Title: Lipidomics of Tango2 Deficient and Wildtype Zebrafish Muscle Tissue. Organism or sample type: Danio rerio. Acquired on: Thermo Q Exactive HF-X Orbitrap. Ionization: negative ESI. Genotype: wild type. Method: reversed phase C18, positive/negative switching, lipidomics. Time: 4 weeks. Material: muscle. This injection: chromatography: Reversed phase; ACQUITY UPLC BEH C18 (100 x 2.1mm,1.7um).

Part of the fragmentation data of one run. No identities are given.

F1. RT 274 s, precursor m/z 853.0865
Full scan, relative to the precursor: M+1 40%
strong (>30%): 853.0917 60.9273
medium (5-30%): 702.1954 213.0140 295.2908

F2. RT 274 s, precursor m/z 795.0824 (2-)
strong (>30%): 215.5642 795.0743
medium (5-30%): 60.7974 281.2493 215.5901 278.2199 320.2907 67.4673 79.0500 97.9161 73.1582 72.4850

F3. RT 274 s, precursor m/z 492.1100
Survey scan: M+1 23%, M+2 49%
strong (>30%): 383.1035 295.2655 456.1320 220.8529 127.8692 381.1062 164.8357
medium (5-30%): 162.8384 125.8723 128.8770 143.8641 217.8674 202.8868 170.8877 141.8683 159.8593 184.8771 196.0386

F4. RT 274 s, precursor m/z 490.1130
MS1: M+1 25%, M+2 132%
strong (>30%): 162.8385 381.1060 125.8725
medium (5-30%): 454.1358 160.8415 126.8804 431.1049 157.8629 381.1575 141.8674 168.8915 60.9273
weak (<5%): 274.2383 275.8055 344.7992

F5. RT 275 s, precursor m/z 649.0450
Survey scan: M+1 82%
strong (>30%): 649.0458
medium (5-30%): 435.0228 215.1959 215.1694
weak (<5%): 629.0365 580.0473 213.0148 347.0129 367.0183 387.0267 53.0629 84.9185 216.1485 69.9411

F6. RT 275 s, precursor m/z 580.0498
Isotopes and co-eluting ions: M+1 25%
strong (>30%): 580.0500
medium (5-30%): 367.0355
weak (<5%): 560.0441 491.0480 559.0386 228.2443 555.2510 350.1774

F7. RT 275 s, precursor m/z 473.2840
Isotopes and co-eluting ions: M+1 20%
strong (>30%): 473.2835
medium (5-30%): 125.8725 149.0961 219.8444 311.2018 429.1059 60.9269
weak (<5%): 157.8626 323.2018 452.9825 126.8792 80.0835 91.9612 193.8862

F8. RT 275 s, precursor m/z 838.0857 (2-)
strong (>30%): 60.9229 838.0851 701.6777 215.7979 74.7497 762.7853 356.8372

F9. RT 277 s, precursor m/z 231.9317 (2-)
strong (>30%): 215.1401 175.9413 99.9249 127.8693 115.9199 187.9417 116.9279 142.9433 143.9517
medium (5-30%): 186.9345 100.9328 129.9360 144.9227 181.8972 84.9378 60.8955 159.8599 116.0572

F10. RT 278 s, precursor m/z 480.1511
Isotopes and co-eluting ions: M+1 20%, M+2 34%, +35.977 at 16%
strong (>30%): 407.1222 283.2648 125.8725
medium (5-30%): 126.8801 157.8622 141.8674 155.8831 168.8909 78.9581
weak (<5%): 480.1524 255.2334

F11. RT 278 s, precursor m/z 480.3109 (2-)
strong (>30%): 407.1222 283.2650 125.8725
medium (5-30%): 215.6375 126.8802 141.8678 157.8623 78.9579 168.8912 408.1268 155.8829
weak (<5%): 159.8786

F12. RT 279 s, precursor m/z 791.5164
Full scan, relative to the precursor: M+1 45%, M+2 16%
strong (>30%): 277.2178 791.5172
medium (5-30%): 215.0647 215.0389 513.2916 60.9292 96.9593 301.7090

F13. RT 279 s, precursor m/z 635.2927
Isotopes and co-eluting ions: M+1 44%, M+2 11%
strong (>30%): 635.2924
medium (5-30%): 78.9581 367.1680
weak (<5%): 267.1163 370.8639

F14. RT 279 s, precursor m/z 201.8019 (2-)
strong (>30%): 164.8357 201.8019 166.8327
medium (5-30%): 219.8455 215.5743
weak (<5%): 159.8935

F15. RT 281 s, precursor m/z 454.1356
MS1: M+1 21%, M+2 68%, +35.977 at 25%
strong (>30%): 381.1064 125.8724
medium (5-30%): 126.8803 157.8626 141.8676 168.8911 155.8832
weak (<5%): 454.1349

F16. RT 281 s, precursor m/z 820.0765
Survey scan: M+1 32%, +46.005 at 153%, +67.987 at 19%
strong (>30%): 820.0774 216.1845 216.1598
medium (5-30%): 157.9572 581.3771 172.8236 61.9875 74.0944

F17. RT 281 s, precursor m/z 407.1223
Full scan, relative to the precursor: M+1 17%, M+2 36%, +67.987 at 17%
strong (>30%): 407.1222 126.8803
medium (5-30%): 125.8726 215.7582
weak (<5%): 387.0083 367.0212 347.0036

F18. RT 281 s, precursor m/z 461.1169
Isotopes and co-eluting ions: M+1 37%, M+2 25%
strong (>30%): 371.0671 89.0418
medium (5-30%): 281.0175 339.0031 440.9934 420.9928 461.1216 355.0348 445.0846 282.9961

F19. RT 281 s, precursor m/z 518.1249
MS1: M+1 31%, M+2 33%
strong (>30%): 409.1203 407.1221 127.8697
medium (5-30%): 125.8723 128.8771 482.1486 159.8596 162.8386 332.6771 78.0906

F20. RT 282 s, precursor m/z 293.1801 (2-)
strong (>30%): 293.1798 96.9592
weak (<5%): 272.9986 219.0137 252.9904

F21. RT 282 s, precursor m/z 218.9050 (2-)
strong (>30%): 160.8417 215.4505 174.9894 198.9996 198.9817 178.9924
medium (5-30%): 190.9918 201.8345 175.0366 170.9871 215.4253 60.8168 132.9895 202.8878 184.8761 171.0040 128.8701 60.8197

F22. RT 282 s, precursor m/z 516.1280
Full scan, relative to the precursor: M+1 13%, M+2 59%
strong (>30%): 407.1223 125.8726
medium (5-30%): 126.8803 480.1513 155.8832 141.8675 157.8632 60.9298 301.7043 168.8909 162.8380
weak (<5%): 60.9328

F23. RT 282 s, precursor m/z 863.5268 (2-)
strong (>30%): 215.9384 215.9644 435.0197
medium (5-30%): 367.0163 580.0449 517.4800 148.8695 247.2223 186.0150 238.9459 239.6541

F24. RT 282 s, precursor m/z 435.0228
strong (>30%): 435.0233
medium (5-30%): 215.9457
weak (<5%): 327.0092 347.0119 415.0153 395.0042 152.9948 327.0476 374.9895 215.9207 296.8288 286.0041

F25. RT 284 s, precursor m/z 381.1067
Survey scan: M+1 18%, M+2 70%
strong (>30%): 381.1033 126.8803
medium (5-30%): 125.8724 96.9591
weak (<5%): 360.9906 157.8611 255.2310

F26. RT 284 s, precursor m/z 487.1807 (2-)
strong (>30%): 259.1068 414.1663 487.1853 73.0397 125.8726 218.9368
medium (5-30%): 126.8804 160.8416 173.0580 168.8913 157.8624 60.5800 85.0399 62.8465 467.0049 61.9083 70.3656 141.8680

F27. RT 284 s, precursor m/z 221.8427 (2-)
strong (>30%): 221.8425
medium (5-30%): 162.8386
weak (<5%): 203.8319 176.8370 218.9248 204.8837 203.8756 186.8724

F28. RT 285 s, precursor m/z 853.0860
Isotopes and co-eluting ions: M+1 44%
strong (>30%): 853.0928
medium (5-30%): 213.0134 78.9468 61.9337

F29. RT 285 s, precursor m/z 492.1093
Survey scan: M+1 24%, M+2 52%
strong (>30%): 162.8388 383.1041 220.8535
medium (5-30%): 456.1350 381.1068 127.8694 125.8730 164.8366 375.1591 128.8777 202.8880 454.1406
weak (<5%): 143.8649 159.8604 160.8422 182.9338 157.8806 170.8885

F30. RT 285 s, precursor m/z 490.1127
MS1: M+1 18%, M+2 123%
strong (>30%): 160.8417 381.1064 125.8724
medium (5-30%): 162.8389 373.1612 215.9077 180.9359 454.1364 126.8802 157.8625 417.1572 155.8831
weak (<5%): 141.8673 148.9091 103.9190

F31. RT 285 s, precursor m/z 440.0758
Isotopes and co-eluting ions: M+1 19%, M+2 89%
strong (>30%): 160.8416 440.0753
medium (5-30%): 162.8387
weak (<5%): 405.1068

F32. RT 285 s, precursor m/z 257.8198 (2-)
strong (>30%): 221.8424 219.8454

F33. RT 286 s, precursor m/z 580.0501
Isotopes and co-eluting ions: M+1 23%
strong (>30%): 580.0504
medium (5-30%): 367.0346
weak (<5%): 60.9274 560.0453 559.0331 301.7039 491.0443 78.9581 511.0573 169.2070 471.0322 389.3494 341.3747 255.8436 306.3103 289.8923

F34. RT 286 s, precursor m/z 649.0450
strong (>30%): 649.0461
medium (5-30%): 435.0231
weak (<5%): 219.0001 629.0366 367.0207 213.0142 387.0223 347.0136 580.0528 612.1703 499.3932

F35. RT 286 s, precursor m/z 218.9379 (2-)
strong (>30%): 160.8416
medium (5-30%): 174.9897 199.0002 198.9815 178.9925 201.8348 190.9915 170.9869 175.0368 129.8658 199.0183 184.8759 60.6052
weak (<5%): 132.9902 158.8926 154.9919 61.9874 202.8871

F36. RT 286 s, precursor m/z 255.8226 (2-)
strong (>30%): 219.8455

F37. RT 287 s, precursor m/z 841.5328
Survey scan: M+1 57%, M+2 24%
strong (>30%): 60.9243 841.5316 776.5310 327.2338 702.2795 168.0752 224.0976 108.9392 73.0280 122.0124
medium (5-30%): 501.4563

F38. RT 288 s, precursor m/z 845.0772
strong (>30%): 215.8738
medium (5-30%): 310.7805 97.0488 223.1636 61.0212 169.1245 58.8959

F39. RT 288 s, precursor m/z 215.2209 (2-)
strong (>30%): 125.8724 157.8626
medium (5-30%): 194.9875 182.8591 166.9918 126.8801 128.9949 219.0954 195.0058
weak (<5%): 219.1213 197.1174

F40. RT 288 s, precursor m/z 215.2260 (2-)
strong (>30%): 125.8725 157.8625
medium (5-30%): 194.9875 182.8598 166.9926 128.9948 195.0063 126.8800
weak (<5%): 170.8701 159.0416 219.1103

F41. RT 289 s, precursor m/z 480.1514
strong (>30%): 283.2647 407.1220 125.8724
medium (5-30%): 126.8804 196.0380 141.8674 168.8908
weak (<5%): 157.8626 78.9580

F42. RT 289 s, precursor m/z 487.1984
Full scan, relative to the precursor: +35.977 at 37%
strong (>30%): 414.1662 125.8724
medium (5-30%): 259.1063 73.0397 126.8802 157.8626 168.8917 155.8836
weak (<5%): 141.8676 160.8421

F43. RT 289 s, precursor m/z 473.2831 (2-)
strong (>30%): 473.2834
medium (5-30%): 301.6576 160.8417 205.1595
weak (<5%): 60.9256 452.9804 60.9286 58.9189 136.0689 392.9817 128.6086 63.7528 92.6046 163.1314 107.4300 53.1401 70.1880 56.1742

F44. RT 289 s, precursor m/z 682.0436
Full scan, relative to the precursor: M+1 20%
strong (>30%): 453.0331 682.0471 213.0152
medium (5-30%): 143.0101 60.9240 650.0441
weak (<5%): 466.0611 229.0097

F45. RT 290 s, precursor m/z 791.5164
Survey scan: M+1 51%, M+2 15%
strong (>30%): 277.2178 791.5134 215.0501
medium (5-30%): 215.0236 513.2871 60.9306 96.9593 277.2504
weak (<5%): 578.1832 700.2012

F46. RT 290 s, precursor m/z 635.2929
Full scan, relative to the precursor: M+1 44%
strong (>30%): 635.2924
medium (5-30%): 78.9581 367.1691
weak (<5%): 267.1172 71.0940 496.0476 224.1475

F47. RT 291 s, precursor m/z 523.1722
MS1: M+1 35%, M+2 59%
strong (>30%): 414.1658 215.0613 125.8724
medium (5-30%): 60.9311 126.8802 301.7036 157.8629 155.8825 487.1955
weak (<5%): 168.8912 108.0967

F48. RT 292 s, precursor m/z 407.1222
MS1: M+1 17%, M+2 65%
strong (>30%): 407.1222 126.8803
medium (5-30%): 125.8725
weak (<5%): 215.8175 157.8627 128.8775

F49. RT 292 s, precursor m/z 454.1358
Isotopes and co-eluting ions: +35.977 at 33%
strong (>30%): 381.1064 125.8725
medium (5-30%): 126.8803 216.1141 157.8625 168.8915
weak (<5%): 155.8834 454.1353 141.8680

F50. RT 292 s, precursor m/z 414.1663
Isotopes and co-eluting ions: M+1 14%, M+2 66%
strong (>30%): 414.1660 126.8803
medium (5-30%): 125.8725 160.8417
weak (<5%): 215.7754 157.8625 288.2933 215.7491

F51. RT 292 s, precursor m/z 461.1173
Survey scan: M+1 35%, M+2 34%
strong (>30%): 371.0666 89.0418 281.0160
medium (5-30%): 339.0030 445.0857 440.9902 282.9939 355.0348

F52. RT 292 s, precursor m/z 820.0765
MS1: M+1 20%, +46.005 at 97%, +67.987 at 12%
strong (>30%): 820.0789 60.9237
medium (5-30%): 485.7761 232.0409

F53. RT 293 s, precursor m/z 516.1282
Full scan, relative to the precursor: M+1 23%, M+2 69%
strong (>30%): 407.1223 125.8725
medium (5-30%): 480.1526 126.8803 155.8834 157.8624 141.8677 168.8909

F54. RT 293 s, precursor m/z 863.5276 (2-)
strong (>30%): 216.4466 435.0193
medium (5-30%): 580.0428 216.4216 920.9340 612.7481 191.8875 358.8342 251.5951

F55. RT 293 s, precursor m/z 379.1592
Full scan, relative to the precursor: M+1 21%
strong (>30%): 116.9278 99.9249 379.1603
medium (5-30%): 115.9198 219.0981 100.9327 338.9933 124.8851 358.9979 84.9377 290.9878 318.9809 123.8773 298.9972 261.0341 335.3318 310.8421 341.0493

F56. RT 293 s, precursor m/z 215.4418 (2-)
strong (>30%): 125.8725 157.8627
medium (5-30%): 194.9872 182.8592 166.9919 126.8801 219.0850
weak (<5%): 159.0423 128.9951 170.8697 195.0065

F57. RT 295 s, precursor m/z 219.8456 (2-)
strong (>30%): 219.8455
medium (5-30%): 160.8416
weak (<5%): 216.4226 129.8667 202.8867 184.8767 201.8804 201.8344

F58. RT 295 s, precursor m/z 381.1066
strong (>30%): 381.1019 126.8803
medium (5-30%): 125.8724 96.9589 340.9877
weak (<5%): 99.9252 208.0748 157.8626 154.0535 60.9274 360.9966 240.0656

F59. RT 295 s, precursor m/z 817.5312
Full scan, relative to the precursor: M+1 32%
strong (>30%): 303.2331 817.5254 60.9242
medium (5-30%): 136.0775 693.8185 702.2054 726.8975 166.8979

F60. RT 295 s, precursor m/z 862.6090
strong (>30%): 218.9380 213.0156
medium (5-30%): 415.2658 401.1213 117.8979
